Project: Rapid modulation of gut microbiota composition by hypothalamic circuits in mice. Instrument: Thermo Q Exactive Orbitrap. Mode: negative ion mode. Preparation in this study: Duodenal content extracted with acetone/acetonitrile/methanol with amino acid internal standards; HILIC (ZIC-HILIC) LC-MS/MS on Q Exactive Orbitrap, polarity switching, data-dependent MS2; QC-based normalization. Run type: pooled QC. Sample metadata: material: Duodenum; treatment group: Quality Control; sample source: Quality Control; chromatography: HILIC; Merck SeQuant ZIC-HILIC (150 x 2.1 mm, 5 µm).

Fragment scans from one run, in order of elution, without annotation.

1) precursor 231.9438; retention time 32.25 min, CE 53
61.9884 999
99.9269 200
91.9911 107
146.9675 66
184.9001 61
208.7911 54

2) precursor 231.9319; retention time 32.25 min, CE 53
61.9883 999
99.9266 142
91.9921 116
100.1107 59

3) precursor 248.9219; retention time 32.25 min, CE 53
99.9269 999
233.2268 276
167.7629 251
156.7316 238
63.8254 235
91.9907 223
58.2496 183

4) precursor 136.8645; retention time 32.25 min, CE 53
136.8646 999
91.9929 332
91.9879 270
79.9582 268
65.9989 223
60.9225 199
128.0418 197
51.9896 189

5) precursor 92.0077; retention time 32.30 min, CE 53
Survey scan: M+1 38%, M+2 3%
80.3920 999
82.0326 953
79.2674 912
63.6575 816
52.5887 769
53.5855 731

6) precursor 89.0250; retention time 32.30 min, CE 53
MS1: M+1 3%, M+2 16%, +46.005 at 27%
89.0252 999
86.7156 72
56.5147 65

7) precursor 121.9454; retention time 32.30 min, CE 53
61.9883 999
70.3895 30
77.3594 27
56.8637 26
60.4822 25
64.6607 25

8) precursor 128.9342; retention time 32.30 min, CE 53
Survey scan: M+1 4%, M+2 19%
84.9437 999
91.9928 127
116.0326 102
107.3385 100
59.4216 98
103.7473 96
108.1660 95
57.4007 82
55.3982 81

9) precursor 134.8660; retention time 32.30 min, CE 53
134.8668 999
92.0262 259
65.0145 128
91.9896 85
106.9920 70
92.0159 57
79.8881 57
99.9265 56

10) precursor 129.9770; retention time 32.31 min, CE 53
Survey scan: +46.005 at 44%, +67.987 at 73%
61.9883 999
91.9912 101
81.5503 90
54.1541 81
53.7583 81

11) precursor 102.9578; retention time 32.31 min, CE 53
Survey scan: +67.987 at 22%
61.9884 999
59.0139 434
93.5426 312
84.6423 299
67.8029 275
54.6838 257

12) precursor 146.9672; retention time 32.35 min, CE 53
61.9883 999

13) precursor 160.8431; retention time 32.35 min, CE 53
160.8436 999
91.9922 84
147.5253 82
137.6389 66
56.5843 66
51.8159 63
60.2796 62
77.6521 62
61.9302 61

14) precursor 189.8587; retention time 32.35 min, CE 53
61.9884 999
143.8664 386
161.8772 239
147.5624 82
187.4873 71
142.5278 70
167.3884 69
122.2762 67
67.5938 64

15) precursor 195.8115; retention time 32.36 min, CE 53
160.8444 999
91.9935 562
61.9885 500
91.9885 341
117.0516 290
195.8126 239
86.9898 221

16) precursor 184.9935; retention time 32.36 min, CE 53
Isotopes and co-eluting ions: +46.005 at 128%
68.9958 999
122.0671 147
114.9916 139
91.9928 132
53.0801 111
59.0731 104

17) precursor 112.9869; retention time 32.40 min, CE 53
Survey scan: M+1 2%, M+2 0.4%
68.9959 999
112.9872 39

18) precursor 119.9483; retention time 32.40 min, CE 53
61.9883 999

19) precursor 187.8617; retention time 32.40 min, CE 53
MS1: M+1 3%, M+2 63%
61.9883 999
141.8695 595
159.8802 327
187.8618 73
91.9894 62
146.0322 59
157.0316 50
60.9733 49
55.0476 43

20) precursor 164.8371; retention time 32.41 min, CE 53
164.8378 999
61.9884 797
152.8663 286
102.0041 227
87.9239 220

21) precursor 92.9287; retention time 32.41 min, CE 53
65.0145 999
92.9290 978
64.0068 439
65.9987 278

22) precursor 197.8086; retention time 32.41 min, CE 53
61.9884 999
162.8400 510
91.9897 309
68.9960 224
126.9795 164

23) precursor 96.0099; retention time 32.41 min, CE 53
68.0142 999
50.0034 430
96.0101 395
91.9887 144

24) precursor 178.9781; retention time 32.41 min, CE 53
84.9913 999
142.4949 313
129.8125 273
80.6656 270
54.0870 228

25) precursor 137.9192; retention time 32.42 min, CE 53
61.9883 999
91.9921 238
133.0742 161
57.4192 151
62.6293 150
77.6918 148
58.5145 146
50.1145 133

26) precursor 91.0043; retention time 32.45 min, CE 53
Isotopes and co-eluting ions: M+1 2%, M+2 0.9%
61.5882 999
61.2454 862
66.9312 860
83.4842 858
54.7652 825

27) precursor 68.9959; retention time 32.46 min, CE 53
69.0095 999

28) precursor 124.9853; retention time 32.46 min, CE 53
61.9883 999
96.9612 151
98.1593 28
98.2758 28
52.8553 27
64.2391 27
58.0577 24

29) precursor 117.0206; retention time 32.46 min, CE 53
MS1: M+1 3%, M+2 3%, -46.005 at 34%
73.0297 999
99.9268 570
117.0212 194
91.9923 153
53.0053 141

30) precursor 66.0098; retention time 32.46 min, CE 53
66.0098 999
55.5038 12
56.1453 11
52.9366 10

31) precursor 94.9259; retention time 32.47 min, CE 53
94.9263 999
80.3617 317
71.9430 307
74.4280 281
60.9395 253
51.1050 216

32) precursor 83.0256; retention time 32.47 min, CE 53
83.0254 999
55.7173 74
69.3257 71

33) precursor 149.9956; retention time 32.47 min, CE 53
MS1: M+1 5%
112.5236 999
88.6072 932
72.0447 885
53.6357 842
58.9143 796
61.4658 777

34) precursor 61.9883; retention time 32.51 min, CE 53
61.9884 999

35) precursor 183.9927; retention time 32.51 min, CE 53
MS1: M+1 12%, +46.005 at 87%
68.9958 999
69.9993 455
113.9904 204
112.9870 80
91.9929 34

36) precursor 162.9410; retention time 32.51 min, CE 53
61.9883 999
118.9942 32
82.8675 23

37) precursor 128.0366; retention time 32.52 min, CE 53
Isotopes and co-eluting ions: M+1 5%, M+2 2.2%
128.0366 999
60.6145 220
101.1350 176
59.2564 165
57.9861 163
54.4144 159
56.6726 158

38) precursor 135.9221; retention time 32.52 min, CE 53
61.9884 999
91.9920 127
114.9718 63

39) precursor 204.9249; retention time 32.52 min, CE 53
61.9883 999
79.9582 166
91.9925 114
175.9983 99
86.8690 94
58.0530 83

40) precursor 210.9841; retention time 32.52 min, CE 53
68.9958 999
148.3207 916
129.7085 847
117.7010 845
86.4955 822
87.0499 770
